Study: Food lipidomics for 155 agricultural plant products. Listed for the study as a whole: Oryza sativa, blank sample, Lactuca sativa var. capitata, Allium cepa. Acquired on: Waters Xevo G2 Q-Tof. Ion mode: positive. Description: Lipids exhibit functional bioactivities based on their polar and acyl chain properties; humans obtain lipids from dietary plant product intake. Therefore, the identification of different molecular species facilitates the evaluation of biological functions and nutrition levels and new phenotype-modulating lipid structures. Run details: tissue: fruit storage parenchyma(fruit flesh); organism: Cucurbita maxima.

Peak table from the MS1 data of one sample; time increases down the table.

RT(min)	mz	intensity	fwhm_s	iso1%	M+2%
5.29	829.6413	4.0e2	5	-	-
5.29	949.7157	3.8e2	15	-	-
5.29	793.6062	3.3e2	6	-	-
5.30	847.6838	1.2e3	6	42	-
5.30	794.6469	8.6e2	7	-	-
5.30	972.8250	7.0e2	6	-	-
5.30	934.7185	5.6e2	8	-	-
5.30	863.6829	5.0e2	9	-	-
5.30	862.6974	3.5e2	6	-	-
5.30	819.6811	2.9e2	5	-	-
5.31	790.6611	5.0e2	9	-	-
5.31	967.7154	5.0e2	2	-	-
5.31	854.7000	4.0e2	3	-	-
5.31	662.5654	3.2e2	9	-	-
5.32	879.7286	1.2e3	6	-	-
5.32	959.7680	8.7e2	7	-	-
5.32	900.7234	8.6e2	4	-	-
5.32	865.6897	8.1e2	4	-	-
5.32	790.6467	7.5e2	5	-	-
5.32	963.6505	5.8e2	4	-	-
5.32	650.5483	4.8e2	2	-	-
5.32	989.7902	4.8e2	12	-	-
5.32	970.7815	3.2e2	7	-	-
5.32	896.6942	3.0e2	3	-	-
5.32	778.5363	2.8e2	11	-	-
5.32	927.7133	1.2e3	6	-	-
5.32	961.7629	9.2e2	2	-	-
5.32	868.6949	9.0e2	7	-	-
5.32	889.6971	8.3e2	7	48	-
5.32	536.4369	6.8e2	4	-	-
5.32	971.7884	6.1e2	7	-	-
5.32	914.7074	5.8e2	3	-	-
5.32	953.7417	5.6e2	7	-	-
5.32	892.7438	4.9e2	3	-	-
5.32	858.6695	3.8e2	5	-	-
5.32	923.6780	3.2e2	2	-	-
5.33	937.7578	1.2e3	17	-	-
5.33	762.5904	9.0e2	4	-	-
5.33	935.7388	7.2e2	3	-	-
5.33	868.7285	6.4e2	8	-	-
5.33	971.8220	5.8e2	10	-	-
5.33	553.4162	5.1e2	3	-	-
5.33	917.7298	5.1e2	4	-	-
5.33	838.6550	5.0e2	5	-	-
5.33	881.7069	3.8e2	2	-	-
5.33	167.0332	3.8e2	13	-	-
5.33	903.7504	1.4e3	2	-	-
5.33	895.7354	1.3e3	15	60	-
5.33	985.7770	1.2e3	2	69	-
5.33	688.4945	1.2e3	9	-	-
5.33	934.7579	1.0e3	5	-	-
5.33	756.5505	1.0e3	16	-	-
5.33	170.1295	8.9e2	40	-	-
5.33	869.7151	7.6e2	4	-	-
5.33	802.6586	7.3e2	3	-	-
5.33	780.5428	7.1e2	6	-	-
5.33	881.6711	3.3e2	4	-	-
5.33	796.6782	3.1e2	3	-	-
5.33	816.6705	1.6e3	6	-	-
5.33	801.6427	1.3e3	8	-	-
5.33	952.7220	1.2e3	3	33	-
5.33	535.4276	9.8e2	2	-	-
5.33	586.5407	9.1e2	3	60	-
5.33	149.0192	6.5e2	4	-	-
5.33	838.6738	5.3e2	5	-	-
5.33	552.5188	4.6e2	3	-	-
5.33	1003.7961	4.2e2	4	-	-
5.33	1005.7991	3.9e2	4	-	-
5.34	932.7918	1.1e3	3	-	-
5.34	684.1938	7.5e2	5	-	-
5.34	907.7174	7.4e2	4	-	-
5.34	966.7668	6.9e2	15	-	-
5.34	865.6638	5.8e2	6	-	-
5.34	969.7837	5.5e2	2	-	-
5.34	714.5115	5.4e2	4	-	-
5.34	609.4899	5.1e2	2	-	-
5.34	766.6004	4.3e2	12	-	-
5.34	1002.7873	4.0e2	7	-	-
5.34	983.7815	3.3e2	7	-	-
5.35	551.5014	1.5e3	4	-	-
5.35	987.7921	9.3e2	14	-	-
5.35	802.6305	4.4e2	3	-	-
5.35	912.7370	4.3e2	3	-	-
5.35	956.7659	3.0e2	4	-	-
5.36	949.8038	1.2e3	2	-	-
5.36	685.1981	9.7e2	3	-	-
5.36	817.6635	8.5e2	5	-	-
5.36	934.7357	7.8e2	17	-	-
5.36	840.6635	7.5e2	12	-	-
5.36	907.6903	7.4e2	7	-	-
5.36	974.7776	6.6e2	2	-	-
5.36	776.6240	5.7e2	3	-	-
5.36	842.6574	4.2e2	3	-	-
5.36	573.4892	3.8e2	5	-	-
5.36	750.6257	3.7e2	3	-	-
5.37	950.7567	8.6e2	3	-	-
5.37	759.5852	8.2e2	7	-	-
5.37	627.5798	4.1e2	7	-	-
5.37	975.7684	4.0e2	5	-	-
5.38	170.1273	9.4e2	4	-	-
